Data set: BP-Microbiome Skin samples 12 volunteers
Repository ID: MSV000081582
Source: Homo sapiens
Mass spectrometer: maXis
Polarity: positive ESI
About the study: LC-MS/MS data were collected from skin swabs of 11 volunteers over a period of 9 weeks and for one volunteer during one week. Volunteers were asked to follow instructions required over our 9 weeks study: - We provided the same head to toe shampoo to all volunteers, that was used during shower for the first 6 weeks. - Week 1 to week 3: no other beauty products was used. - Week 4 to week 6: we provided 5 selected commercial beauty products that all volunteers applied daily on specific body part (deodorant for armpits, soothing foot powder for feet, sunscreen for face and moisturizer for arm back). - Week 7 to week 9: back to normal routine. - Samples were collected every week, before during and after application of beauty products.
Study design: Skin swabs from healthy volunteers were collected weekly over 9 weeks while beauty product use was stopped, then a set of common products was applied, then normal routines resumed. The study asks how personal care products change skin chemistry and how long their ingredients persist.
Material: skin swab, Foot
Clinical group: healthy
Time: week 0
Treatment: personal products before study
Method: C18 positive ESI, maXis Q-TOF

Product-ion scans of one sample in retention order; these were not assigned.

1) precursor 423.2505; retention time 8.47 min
158.9724|65
160.1364|57
181.0485|77
187.1441|58
190.9999|60
193.0034|52
209.0834|50
225.0904|53
238.0823|65
359.2018|100
376.1772|59
377.2162|82
377.3116|69
379.1977|82
382.2213|56
395.2266|90
398.2387|52
400.2351|77
407.3413|52
418.2395|52
421.2028|58
421.3151|83

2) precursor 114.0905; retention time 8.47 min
102.0911|3
114.0901|100

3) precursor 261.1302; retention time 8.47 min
101.0573|20
136.0866|24
155.0704|25
186.1040|30
207.1351|33
211.2622|13
214.8019|22
216.0566|26
219.1414|21
224.0953|3
226.1145|31
236.8936|22
244.1229|32
259.0640|24
261.1308|100

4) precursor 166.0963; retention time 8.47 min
124.0840|46
125.0902|32
149.1085|21
166.0942|100

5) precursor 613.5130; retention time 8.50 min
89.0639|25
95.8990|27
101.0953|26
102.0670|31
115.1181|23
132.0700|22
185.1344|26
221.1323|27
232.1113|28
267.2678|23
279.1918|23
329.2401|100
339.2387|28
395.2262|26
457.0965|29
458.0575|24
464.4145|24
595.4589|23
597.5732|45
599.0297|27
606.9363|26
611.4485|25

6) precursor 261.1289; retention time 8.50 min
150.0664|18
163.1287|25
181.0780|26
186.1105|27
190.1584|19
210.2406|7
215.1401|16
243.1517|26
245.0556|25
261.1303|100

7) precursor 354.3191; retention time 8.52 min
89.0413|19
99.0597|45
101.0393|20
113.0775|27
117.0715|20
129.0738|25
131.0873|27
135.0842|34
153.1602|21
191.1382|20
216.7583|24
220.8869|19
254.0965|37
257.2210|24
274.1689|19
331.2999|100
331.3448|20
332.3037|38
333.3063|62
336.8920|21
337.3044|20
354.3166|57

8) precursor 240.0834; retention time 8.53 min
85.0998|18
106.0351|19
133.0884|24
139.1530|11
158.0855|18
172.0985|100
174.0846|5
200.0592|8
238.1802|10
240.0833|48

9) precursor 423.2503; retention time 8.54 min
95.0889|41
116.9897|45
125.1339|39
137.1343|38
145.0126|37
156.9798|42
173.0998|54
188.0288|46
189.0054|74
217.0380|41
232.0596|40
239.2368|39
243.0894|43
261.1156|39
335.1790|36
360.2029|38
377.2196|56
379.2218|50
381.7999|39
382.2156|61
395.2293|100
400.2414|74

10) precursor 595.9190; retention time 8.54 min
87.0399|37
111.0739|34
117.0821|31
124.0776|34
133.0867|72
144.0758|33
155.1792|35
188.1051|64
216.1207|32
272.1974|34
276.1539|32
289.1641|50
329.2333|33
345.2622|31
377.2052|54
378.3043|33
395.4013|31
460.5024|32
585.4359|47
587.4059|100
588.4119|31
595.9273|77

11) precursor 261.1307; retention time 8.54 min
145.9742|17
178.9095|17
186.1124|22
213.8820|22
220.1016|16
238.9048|12
251.8957|13
253.9380|21
261.1304|100

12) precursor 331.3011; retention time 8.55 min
113.0737|28
147.0787|31
149.0549|39
149.0962|37
173.0056|28
189.0715|23
197.9980|24
218.8735|35
228.1335|29
237.0923|23
237.8950|35
250.1540|26
257.2336|28
270.1449|23
284.8030|26
291.0839|28
292.1057|25
294.2194|24
296.3407|21
329.1540|28
329.2419|42
331.2981|100

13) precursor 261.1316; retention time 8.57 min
134.9894|15
154.0742|18
186.1118|11
204.1513|13
216.0826|13
243.0924|15
244.9059|18
245.1828|5
246.1643|15
258.2196|10
261.1331|100

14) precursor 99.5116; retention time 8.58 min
76.9289|53
88.0017|100
97.0098|69

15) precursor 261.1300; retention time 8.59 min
97.0470|25
148.0905|18
175.1090|14
193.0143|17
200.9798|12
202.1340|17
204.1088|22
218.1360|16
219.1030|13
220.9637|16
225.1498|17
244.1226|13
245.8994|24
250.2578|2
261.1285|100

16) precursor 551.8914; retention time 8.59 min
89.0611|29
114.9581|29
115.9658|51
166.0916|31
177.1183|67
179.1090|28
205.1439|35
210.1136|29
221.1369|64
255.1337|29
297.0975|31
320.1887|29
431.3522|31
527.9882|34
541.3940|29
541.9187|33
543.3771|100
543.8903|35
544.3927|29
546.3239|32
549.9168|29
551.8967|34

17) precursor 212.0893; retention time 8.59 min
85.1016|58
130.0830|18
135.1050|39
169.1109|34
195.1245|45
212.0926|100

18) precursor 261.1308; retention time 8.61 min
171.9718|18
179.9854|11
184.1133|14
186.0713|11
186.1093|16
187.1222|16
195.0885|9
200.1268|15
202.0578|19
202.0974|14
261.1318|100

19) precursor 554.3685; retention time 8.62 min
133.0816|50
139.9657|29
140.0668|27
166.0871|33
177.1087|66
181.9483|27
223.0816|27
227.1259|28
229.9689|34
232.1294|30
260.9744|28
270.9232|27
285.0246|32
359.2968|33
381.2875|27
387.0541|27
420.2281|28
516.0699|30
527.9786|29
537.9925|28
543.8782|27
554.3710|100

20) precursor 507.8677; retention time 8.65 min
89.0582|57
162.9991|60
167.0518|55
172.0891|55
177.1034|58
177.1219|56
188.1243|72
203.9981|67
210.1108|72
227.0899|58
252.1640|71
259.1535|58
325.1307|53
327.2094|54
358.7595|80
370.7335|58
373.2563|73
375.2060|77
469.3796|63
497.3927|62
499.3558|100
507.8701|60

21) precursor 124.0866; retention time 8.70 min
108.0568|4
124.0866|100

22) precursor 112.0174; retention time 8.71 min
97.0098|100
100.9653|33

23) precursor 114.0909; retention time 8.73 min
113.0752|19
114.0645|22
114.0908|100

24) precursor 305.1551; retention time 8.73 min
113.0943|65
121.0668|83
130.0875|100
135.1165|47
139.0780|65
153.0961|70
186.1146|60
201.1121|56
202.0916|62
207.8432|42
233.1145|37
236.8994|52
237.0647|91
238.9078|31
249.1394|53
259.0317|56
260.8842|59
276.1439|53
285.1083|70
285.2761|89
286.9742|48
303.1550|37

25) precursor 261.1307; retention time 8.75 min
90.9762|26
101.0591|28
117.9570|26
151.0833|34
160.0883|32
175.0957|31
176.0914|22
183.0894|27
186.1077|56
188.1185|25
193.9377|18
195.0660|18
201.1205|41
201.9982|24
202.1225|25
204.0092|7
204.1540|17
215.0871|34
219.0733|31
243.1450|26
261.1327|100

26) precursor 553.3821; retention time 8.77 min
95.0094|16
101.0951|18
115.1115|28
117.0895|18
159.1390|17
173.1542|27
197.1065|19
214.1535|31
219.1470|18
243.1746|21
269.8214|18
272.1874|19
277.8941|17
298.3492|17
320.9145|23
348.2827|22
527.9870|30
542.8859|19
550.6215|23
550.8771|20
551.3513|18
553.3782|100

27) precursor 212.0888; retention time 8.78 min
97.0979|43
128.0098|61
130.0874|100
154.0174|22
172.9794|49
179.1009|35
183.1487|32
192.9672|27
195.1216|56
197.1093|42
212.0867|88

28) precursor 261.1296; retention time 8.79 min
103.9270|12
116.9725|13
121.1019|15
124.0909|13
152.1017|16
154.9664|14
176.0837|3
177.0743|14
187.1140|11
205.0614|16
242.0647|4
259.2847|15
261.1289|100

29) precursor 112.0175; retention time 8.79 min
83.0601|87
97.0074|100
98.0071|77
100.0088|87
101.0073|77
101.0852|20
107.0117|95
110.0122|23

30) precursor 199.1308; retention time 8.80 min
92.0603|11
116.1312|16
147.0667|15
155.9851|24
158.1401|17
164.1050|11
175.9835|16
182.9628|16
199.1307|100
